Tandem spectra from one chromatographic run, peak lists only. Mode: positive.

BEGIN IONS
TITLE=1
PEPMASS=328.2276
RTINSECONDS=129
283.1752 100
328.2318 68
284.1787 12
133.0860 11
177.1123 7
282.1898 3
310.1838 3
END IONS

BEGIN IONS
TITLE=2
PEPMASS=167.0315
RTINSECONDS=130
167.0342 100
149.1153 14
117.0916 14
151.0951 11
149.0191 9
150.0212 8
END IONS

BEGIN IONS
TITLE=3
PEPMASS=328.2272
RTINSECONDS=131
283.1750 100
284.1778 14
89.0574 10
133.0865 8
239.1491 6
177.1046 3
134.8850 3
191.1065 3
116.0714 2
121.0977 2
307.1317 2
310.1734 2
281.1541 2
326.2209 2
END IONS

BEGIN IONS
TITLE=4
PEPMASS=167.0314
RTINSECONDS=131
167.0339 100
149.1182 46
149.0231 18
117.0902 10
123.0446 9
106.0335 9
149.9731 8
85.9629 8
149.9537 7
79.0511 7
132.8496 2
END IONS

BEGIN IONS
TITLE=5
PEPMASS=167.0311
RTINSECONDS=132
167.0333 100
123.0449 44
149.0256 19
125.9845 19
105.0324 18
149.1069 18
131.1069 17
84.9625 16
149.1322 6
125.1016 5
121.0666 4
END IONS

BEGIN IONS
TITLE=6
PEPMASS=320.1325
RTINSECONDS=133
303.1426 100
249.1554 46
318.2112 37
261.1354 36
172.1145 33
188.0823 32
163.1141 27
278.0151 27
END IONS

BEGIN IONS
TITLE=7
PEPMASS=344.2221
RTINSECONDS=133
327.2020 100
133.0849 22
328.2022 13
89.0589 10
177.1138 10
327.2532 7
221.1323 5
189.1306 4
87.0452 4
265.1614 4
328.2543 3
175.0998 3
297.1532 3
225.1117 3
342.1757 3
205.0186 3
269.1529 3
283.1684 3
297.2216 3
342.2266 2
134.0933 2
121.0869 2
END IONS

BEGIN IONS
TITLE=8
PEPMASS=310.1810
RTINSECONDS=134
310.1838 100
180.0981 21
155.1800 20
219.1203 20
267.1357 19
293.1906 15
281.1889 14
101.0614 12
274.1695 12
END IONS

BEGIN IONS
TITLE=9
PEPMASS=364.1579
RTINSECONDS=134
347.1636 100
225.0315 81
305.1534 67
188.1082 48
228.1165 43
362.1789 38
270.1699 36
348.1655 36
299.1394 31
227.1131 29
332.1576 24
319.1731 22
END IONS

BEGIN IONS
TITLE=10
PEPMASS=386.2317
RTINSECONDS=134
341.1789 100
386.2350 90
368.1909 53
368.2420 25
366.9942 21
369.2541 18
342.1949 17
369.1749 17
235.1613 16
351.1415 16
315.1554 16
350.2104 15
316.1427 15
234.1304 14
221.1388 14
182.9467 12
349.1651 11
133.0705 10
323.1751 10
367.9943 9
341.2637 8
354.2266 8
END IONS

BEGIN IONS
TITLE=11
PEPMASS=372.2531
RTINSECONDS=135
327.2003 100
354.2163 38
328.2020 25
204.1228 20
160.0960 17
177.1129 16
133.0853 13
326.2147 13
355.2139 11
248.1460 9
285.0990 7
336.2099 7
328.2356 7
161.0911 6
308.2161 6
357.2111 5
252.1627 5
221.1398 5
178.1212 5
299.1499 5
116.0698 5
115.0502 5
END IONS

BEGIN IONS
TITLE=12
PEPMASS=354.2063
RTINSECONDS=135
248.1472 100
204.1228 79
336.1984 45
292.1762 35
326.2264 30
160.0941 23
220.1509 21
176.1255 21
116.0764 14
161.0804 12
92.0759 10
206.1180 10
248.2048 9
249.1419 9
195.1738 9
319.1938 9
328.2202 8
308.1761 8
352.1788 8
327.2193 7
222.1633 7
265.1291 6
END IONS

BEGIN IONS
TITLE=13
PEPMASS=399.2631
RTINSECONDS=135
354.2097 100
336.2041 23
248.1475 21
116.0712 16
204.1233 14
355.2118 13
160.0935 13
326.2154 11
356.2225 10
144.0677 8
174.1135 6
249.1474 5
364.2070 5
159.0718 5
130.0879 5
160.0583 4
357.9906 4
363.2169 4
178.1072 4
397.1936 3
327.2307 3
352.1958 3
END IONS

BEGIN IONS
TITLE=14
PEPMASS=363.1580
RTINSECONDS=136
363.1610 100
188.1201 23
305.1558 23
317.1740 14
347.1789 10
350.2106 8
169.0930 7
299.1691 7
95.0484 6
188.0680 6
248.9834 6
178.0558 5
318.1687 4
333.1641 4
361.1525 3
END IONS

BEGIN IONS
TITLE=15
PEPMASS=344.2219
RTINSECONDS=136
327.2010 100
328.2051 15
344.2267 11
133.0852 11
177.1111 9
89.0593 7
329.2016 2
END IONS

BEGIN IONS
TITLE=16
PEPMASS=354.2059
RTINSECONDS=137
204.1189 100
248.1532 84
336.2052 48
114.0907 47
336.1633 43
176.1266 35
222.1351 32
182.0760 32
324.2025 31
352.1813 30
264.1798 28
239.1037 25
339.1584 24
337.1957 18
327.2254 12
292.1738 11
328.2443 7
END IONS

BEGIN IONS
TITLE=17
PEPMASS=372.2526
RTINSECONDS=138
372.2581 100
327.2011 79
133.0831 11
328.2021 9
354.2149 7
177.1142 6
221.1330 6
326.2177 5
89.0593 4
283.1952 3
196.0970 3
210.1490 3
357.2137 2
221.2511 2
222.1410 2
197.8407 2
239.1492 2
309.1817 2
329.2225 2
355.2285 2
END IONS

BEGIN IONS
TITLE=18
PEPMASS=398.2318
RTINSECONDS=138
398.2367 100
248.1472 49
354.2076 42
204.1235 40
292.1764 20
396.2198 16
309.1595 15
364.2108 13
160.0918 12
126.0584 11
336.2359 11
218.1098 10
307.1909 10
322.3647 10
220.1516 10
383.1779 10
382.1994 9
343.1609 8
380.2118 6
205.1305 6
250.1518 6
326.2231 5
END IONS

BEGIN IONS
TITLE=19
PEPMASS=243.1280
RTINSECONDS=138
197.1295 100
129.0661 48
225.1225 29
134.1035 12
198.1323 12
END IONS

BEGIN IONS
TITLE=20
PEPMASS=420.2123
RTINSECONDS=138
401.2339 100
251.1446 55
97.0402 47
357.2386 45
404.2411 43
330.1256 42
413.3359 32
261.1272 13
END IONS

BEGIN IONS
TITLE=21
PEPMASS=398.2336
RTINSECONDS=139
398.2374 100
204.1207 64
248.1526 50
370.2472 27
249.1514 26
354.2348 26
205.1280 25
160.0932 19
205.1072 16
336.2025 13
350.2392 13
287.0963 9
292.1753 8
381.2297 8
354.1995 6
354.3432 5
176.1221 5
239.1813 3
326.2016 2
END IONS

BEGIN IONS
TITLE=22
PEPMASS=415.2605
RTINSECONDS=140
398.2419 100
160.0965 29
380.2317 24
174.1100 22
218.1383 18
401.2325 15
325.2051 14
368.2155 11
399.2812 11
336.1495 10
248.1435 10
370.2577 10
350.2071 9
400.2664 9
175.0726 9
204.1247 8
159.0759 8
397.2412 8
413.1613 8
399.2423 8
116.0778 8
369.2298 8
END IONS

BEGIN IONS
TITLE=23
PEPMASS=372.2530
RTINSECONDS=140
372.2584 100
327.2000 77
328.2067 13
133.0849 8
177.1130 7
89.0606 4
354.2153 2
309.1844 2
END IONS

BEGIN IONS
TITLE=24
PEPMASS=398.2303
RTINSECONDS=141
248.1483 100
292.1745 69
380.2288 54
160.0920 49
354.2157 48
204.1276 48
249.1514 43
205.1284 42
355.2135 35
133.9769 30
191.0652 27
133.0912 26
336.1911 26
381.1974 25
350.6884 24
370.2365 23
290.1428 21
186.0707 20
117.0740 19
384.2245 19
396.1672 17
283.1667 17
END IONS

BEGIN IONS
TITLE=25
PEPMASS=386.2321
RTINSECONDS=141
386.2365 100
341.1789 49
368.2292 28
342.1804 25
350.2155 22
333.1409 13
244.0677 12
323.1614 12
102.0555 12
191.0919 11
236.1177 11
384.2154 10
133.0931 9
248.0114 9
221.1374 9
369.2254 9
328.0731 9
171.0994 8
384.2608 6
347.1404 5
351.2109 4
END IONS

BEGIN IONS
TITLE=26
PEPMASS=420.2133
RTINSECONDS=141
420.2188 100
401.2399 16
177.1094 6
228.1158 6
210.0936 5
277.1614 5
402.2309 4
313.1840 4
187.0690 4
275.1558 4
387.2436 3
163.0645 3
418.2558 3
374.1953 3
139.1326 3
358.2021 3
305.1482 3
348.1828 3
296.1703 2
386.0098 1
418.2037 1
418.4170 1
END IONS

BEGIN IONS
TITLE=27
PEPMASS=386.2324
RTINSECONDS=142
386.2382 100
341.1797 62
368.2306 11
342.1774 7
207.1227 7
133.0859 6
103.0390 5
343.1884 5
191.0874 4
159.0883 4
167.9176 4
130.0859 4
383.1485 4
276.1728 3
384.3788 3
317.1327 3
214.1555 3
355.2170 3
215.1474 3
384.2485 3
201.1208 3
207.0853 3
END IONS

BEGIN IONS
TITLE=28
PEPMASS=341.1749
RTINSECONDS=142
133.0871 100
103.0394 84
327.2027 59
177.1108 42
221.1370 29
235.1171 26
280.1423 23
207.1228 21
147.0615 19
113.0589 18
131.0699 18
295.2271 17
295.1784 14
297.1419 12
297.2069 12
166.9252 12
253.1312 12
147.1004 10
239.1463 10
191.0873 10
204.1243 10
300.0891 8
END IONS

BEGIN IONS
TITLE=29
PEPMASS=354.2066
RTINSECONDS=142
326.2186 100
222.0570 62
103.0793 61
264.1703 53
131.0699 48
103.0392 44
229.1160 44
284.1796 40
89.0582 39
283.1727 39
352.1548 37
134.0886 35
288.9144 33
291.1279 33
292.1797 33
175.0921 31
290.1584 30
221.0676 28
282.1868 27
309.2179 22
336.1993 19
END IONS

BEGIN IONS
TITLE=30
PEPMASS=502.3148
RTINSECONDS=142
502.3213 100
264.1807 13
123.0789 6
220.1503 6
308.2075 4
147.0778 4
321.2393 4
158.1052 4
352.2360 3
171.1106 3
169.0984 3
97.0566 3
233.1153 3
211.1130 3
260.1649 3
117.0726 3
135.0844 3
134.1033 3
242.1061 3
331.0070 3
83.0497 3
439.2065 3
END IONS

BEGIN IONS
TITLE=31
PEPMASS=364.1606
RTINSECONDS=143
364.1635 100
305.1558 56
228.1633 14
268.0712 14
206.8702 12
220.9145 10
158.0804 10
348.1708 9
318.0102 8
318.8746 8
217.1035 7
347.1685 5
END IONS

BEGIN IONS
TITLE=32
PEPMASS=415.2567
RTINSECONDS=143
398.2371 100
292.1747 23
204.1206 16
160.0963 16
380.2265 14
399.2363 13
400.2454 10
368.2290 9
336.1927 8
370.2423 7
176.1319 7
401.2556 4
248.1484 4
371.2370 4
264.1743 4
413.3051 4
116.0693 3
177.1132 3
205.1226 3
114.0541 3
413.2535 3
381.2287 3
END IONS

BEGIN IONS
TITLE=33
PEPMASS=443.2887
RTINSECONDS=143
398.2366 100
204.1220 26
248.1479 23
399.2421 17
380.2242 12
292.1769 10
370.2491 8
428.2511 6
293.1839 5
336.1985 5
160.0974 4
220.1513 4
266.2066 3
167.0757 3
255.8493 3
365.1821 2
423.2454 2
336.1671 2
116.0671 2
426.2001 2
278.1504 2
398.3723 2
END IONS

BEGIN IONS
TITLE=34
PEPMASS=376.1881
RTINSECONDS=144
376.1932 100
319.1338 66
272.1466 48
228.1183 33
351.9239 17
261.1301 17
207.0316 15
233.0420 12
207.1207 12
230.9355 8
355.8931 8
374.1771 7
END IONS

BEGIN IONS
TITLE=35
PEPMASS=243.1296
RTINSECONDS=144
197.1280 100
243.1322 98
132.0992 42
198.1319 15
132.0810 14
132.9547 7
END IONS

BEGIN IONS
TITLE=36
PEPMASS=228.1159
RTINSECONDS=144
228.1196 100
186.9511 13
175.0441 11
203.9500 10
END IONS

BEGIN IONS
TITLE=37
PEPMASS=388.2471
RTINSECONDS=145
371.2265 100
388.2511 41
372.2303 25
133.0836 23
177.1112 9
265.1593 7
89.0584 6
373.2285 5
328.2034 3
134.0874 2
221.1204 2
283.1736 2
133.1305 2
386.2267 2
314.1893 2
149.0238 2
371.3019 2
END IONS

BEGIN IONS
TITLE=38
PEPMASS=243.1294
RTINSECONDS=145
243.1311 100
132.1015 74
197.1273 54
225.1235 36
84.0472 24
141.0715 10
226.0234 8
133.1042 8
129.0668 6
237.1205 6
228.0867 2
END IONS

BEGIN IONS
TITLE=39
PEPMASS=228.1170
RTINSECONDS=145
169.0988 100
209.0800 69
END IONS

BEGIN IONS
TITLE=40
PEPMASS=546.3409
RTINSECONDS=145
546.3484 100
308.2123 16
97.0669 13
368.7238 13
334.2186 12
476.7914 12
544.1684 11
93.0646 11
181.0990 11
201.1307 10
141.0668 10
177.0899 10
526.2513 10
531.1447 10
531.1964 10
264.1799 10
206.1368 10
284.2024 10
283.0053 9
123.0824 9
401.2176 9
453.2980 9
END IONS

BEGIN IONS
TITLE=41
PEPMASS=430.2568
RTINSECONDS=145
412.2532 100
385.2034 79
412.2122 76
394.2398 53
174.1098 50
228.1222 32
413.2611 29
243.1273 29
428.2455 29
278.1619 27
306.1931 26
218.1372 26
350.2145 25
130.0853 24
129.0723 19
323.1730 19
102.0527 18
394.1989 18
180.1156 18
338.6558 17
215.1009 16
234.1280 16
END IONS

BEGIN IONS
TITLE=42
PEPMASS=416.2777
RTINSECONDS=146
416.2833 100
371.2270 51
398.2357 14
133.0867 11
372.2259 6
373.2297 5
399.2433 4
401.2363 4
177.1122 3
370.2387 3
369.2397 3
327.1956 2
221.1322 2
373.0853 2
243.1328 2
195.1269 2
161.0993 2
221.1070 2
228.1193 2
267.1700 2
101.0618 2
297.1549 2
END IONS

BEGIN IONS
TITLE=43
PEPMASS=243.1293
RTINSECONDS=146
243.1332 100
197.1281 41
132.1004 37
198.1290 8
173.1261 8
200.9973 8
225.1219 6
129.0607 5
238.1557 5
END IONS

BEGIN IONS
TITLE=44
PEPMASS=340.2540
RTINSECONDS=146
340.2581 100
322.2473 29
209.1638 15
323.2507 8
227.1743 6
226.1911 5
114.0918 2
323.0665 2
133.0849 2
208.1738 2
327.8814 2
161.8168 1
173.0796 1
297.2020 1
249.0854 1
233.1112 1
279.0479 1
113.0940 1
338.1466 1
END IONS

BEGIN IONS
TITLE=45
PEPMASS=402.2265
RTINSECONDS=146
385.2068 100
103.0400 46
402.2294 36
386.2099 14
133.0852 11
235.1079 9
191.0938 9
384.2216 9
314.9197 7
277.9709 6
279.1408 6
400.2958 5
147.0654 5
97.0634 5
176.1285 5
195.1283 5
323.0259 4
88.0396 4
235.1290 4
221.1405 4
341.1796 4
207.1238 4
END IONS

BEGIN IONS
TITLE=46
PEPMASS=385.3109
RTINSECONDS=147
340.2584 100
371.2260 28
322.2467 25
341.2614 21
209.1621 10
227.1711 8
368.2272 6
133.0861 6
323.2464 6
221.1347 4
113.1102 3
228.1745 3
89.0595 3
210.1423 2
177.1146 2
131.0668 2
END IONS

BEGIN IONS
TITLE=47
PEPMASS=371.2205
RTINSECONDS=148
133.0850 100
177.1118 67
89.0589 38
221.1339 31
327.1993 18
131.0692 12
159.0729 10
182.0811 9
283.1717 9
353.2195 8
354.2245 8
272.1716 8
165.0579 7
134.0853 7
136.0752 7
355.2133 7
283.1463 7
340.2566 6
266.1643 6
87.0605 6
354.1324 6
175.0959 5
END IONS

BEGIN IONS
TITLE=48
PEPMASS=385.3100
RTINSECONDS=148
340.2589 100
322.2480 25
371.2292 21
341.2621 14
209.1640 8
227.1773 7
323.2534 6
133.0856 5
89.0596 2
END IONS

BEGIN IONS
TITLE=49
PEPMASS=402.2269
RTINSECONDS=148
385.2031 100
386.2099 39
103.0390 28
177.1136 20
339.1987 19
133.0848 14
236.1164 10
131.0737 9
400.2546 8
89.0573 8
387.2112 7
252.1203 7
330.1104 7
322.2483 6
89.0738 6
320.1428 6
228.1195 6
363.0236 6
118.0905 6
352.2034 6
257.1793 6
265.1681 6
END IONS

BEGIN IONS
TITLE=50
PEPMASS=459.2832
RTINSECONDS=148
442.2651 100
174.1119 21
204.1220 20
443.2739 15
336.1985 14
160.0942 13
248.1506 13
412.2520 13
424.2444 11
262.1681 11
292.1770 10
218.1397 8
414.2707 8
205.1222 7
308.2062 6
306.1908 6
444.2769 6
337.1987 6
293.1749 5
457.2780 5
394.2520 4
177.1082 4
END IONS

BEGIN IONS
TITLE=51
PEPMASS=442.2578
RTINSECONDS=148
442.2617 100
248.1500 50
398.2357 36
204.1214 21
292.1727 15
264.1761 14
424.2579 12
293.1790 11
414.2722 8
336.2033 7
294.1770 7
177.1095 6
160.0979 6
116.0737 6
340.2585 5
336.1455 5
426.2366 5
266.1501 5
295.1881 5
380.2203 5
408.2343 5
308.2164 5
END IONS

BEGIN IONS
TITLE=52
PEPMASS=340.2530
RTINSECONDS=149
340.2575 100
322.2484 33
323.2488 14
209.1611 12
227.1715 10
226.1888 4
96.0801 3
198.2332 3
239.1561 3
156.0908 3
228.1804 3
325.1377 2
257.0189 2
208.0550 2
265.1449 1
322.3016 1
325.7353 1
END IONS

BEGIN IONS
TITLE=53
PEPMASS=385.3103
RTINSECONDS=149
371.2270 100
340.2570 46
133.0857 28
341.2597 12
322.2481 11
177.1125 6
89.0605 6
227.1754 6
209.1636 6
228.1564 5
221.1331 4
327.1955 4
218.1402 3
175.0949 3
338.2393 3
87.0422 3
296.0370 3
324.1821 3
201.1261 3
379.1974 2
220.1257 2
176.0926 2
END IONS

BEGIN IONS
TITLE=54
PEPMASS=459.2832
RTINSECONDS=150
442.2642 100
204.1237 27
443.2625 19
248.1454 16
414.2643 14
336.2003 9
457.2733 9
412.2540 8
380.2283 8
444.2701 8
116.0748 8
160.0964 7
308.2040 7
412.2162 7
424.2422 6
292.1729 6
249.1537 6
425.2621 6
306.1886 5
219.1330 5
262.1608 5
307.1985 5
END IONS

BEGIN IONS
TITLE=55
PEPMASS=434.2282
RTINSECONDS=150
228.1167 100
190.0194 20
218.1374 18
228.2251 18
217.1077 16
156.9791 15
229.1231 14
230.1116 14
331.0526 14
432.3901 13
328.1606 12
220.1208 10
396.2424 10
322.9697 10
432.2641 9
367.1767 9
386.2025 9
224.8901 4
312.3373 3
END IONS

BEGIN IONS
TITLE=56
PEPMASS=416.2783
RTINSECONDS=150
371.2272 100
398.2391 99
399.2382 29
372.2351 17
133.0854 12
327.2082 10
177.1145 10
89.0587 10
399.1807 8
370.2502 4
283.1696 4
353.1808 4
361.1899 4
414.7400 4
373.2256 3
104.0345 3
294.1861 3
309.1450 3
264.1810 3
295.1707 3
400.2526 3
243.0143 3
END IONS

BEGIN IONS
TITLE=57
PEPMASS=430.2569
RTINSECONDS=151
385.2075 100
412.2557 53
228.1180 27
133.0806 25
103.0412 20
177.1144 15
386.2108 14
236.9255 13
428.2336 12
147.0674 12
367.1939 11
264.1737 10
299.0252 10
175.0938 10
319.1925 10
269.1534 10
413.2508 9
289.1486 8
251.1519 8
338.2139 8
87.0440 8
427.3428 8
END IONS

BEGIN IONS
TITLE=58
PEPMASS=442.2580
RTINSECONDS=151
248.1494 100
292.1755 81
204.1217 78
336.2031 46
398.2367 46
160.0947 40
380.2341 22
399.2297 21
337.2086 17
370.2418 13
293.1847 13
415.2684 13
176.1252 13
426.2230 11
425.2621 9
424.2568 9
220.1464 8
248.1959 8
205.1247 8
338.2220 8
419.0450 7
414.2613 7
END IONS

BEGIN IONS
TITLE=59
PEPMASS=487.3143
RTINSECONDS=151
442.2643 100
204.1237 25
248.1495 22
443.2687 20
160.0957 14
292.1751 13
414.2739 10
444.2653 8
293.1746 8
336.2038 6
380.2262 6
424.2614 5
472.2655 5
116.0330 5
176.1311 5
249.1570 4
190.1066 3
443.1336 3
264.1803 3
472.2263 2
415.2571 2
366.2150 2
END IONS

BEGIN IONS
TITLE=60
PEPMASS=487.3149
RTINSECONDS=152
442.2635 100
248.1465 26
443.2672 24
292.1729 18
204.1197 14
249.1518 13
414.2635 10
160.0966 8
220.1540 7
336.2000 7
190.1062 3
264.1831 3
481.1072 3
298.1439 3
339.2038 3
265.1826 3
293.1771 3
205.1223 3
424.2487 3
472.2824 3
204.2418 2
309.2056 2
END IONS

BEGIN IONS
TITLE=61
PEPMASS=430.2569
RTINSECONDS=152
228.1219 100
385.2034 99
412.2609 94
327.1957 82
428.2578 79
228.1467 65
355.1292 64
126.0934 54
171.1104 43
415.2133 42
199.1458 42
333.0980 41
228.0719 39
251.1497 39
391.8327 39
385.1739 39
283.1750 36
280.0040 32
392.8232 32
397.1327 30
261.0370 29
384.2235 29
END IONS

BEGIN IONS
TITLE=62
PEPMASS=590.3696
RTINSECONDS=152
590.3737 100
308.2025 14
143.1241 10
220.1535 10
324.2145 10
402.2653 10
135.0802 9
308.1710 9
498.3082 9
265.1518 8
556.2619 8
531.7577 8
427.2464 8
370.7141 7
239.1490 7
186.1072 7
195.0993 7
205.0794 7
340.0968 7
570.3890 7
364.0087 7
184.0880 6
END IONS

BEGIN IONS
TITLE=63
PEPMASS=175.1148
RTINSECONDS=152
175.1163 100
130.1025 30
116.0670 19
157.0415 18
117.0723 17
133.9261 10
131.0616 6
132.0199 5
END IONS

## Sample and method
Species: Homo sapiens
Acquired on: maXis
Preparation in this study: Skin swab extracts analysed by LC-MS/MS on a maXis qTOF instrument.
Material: skin swab extract
Study: skin swabs
MassIVE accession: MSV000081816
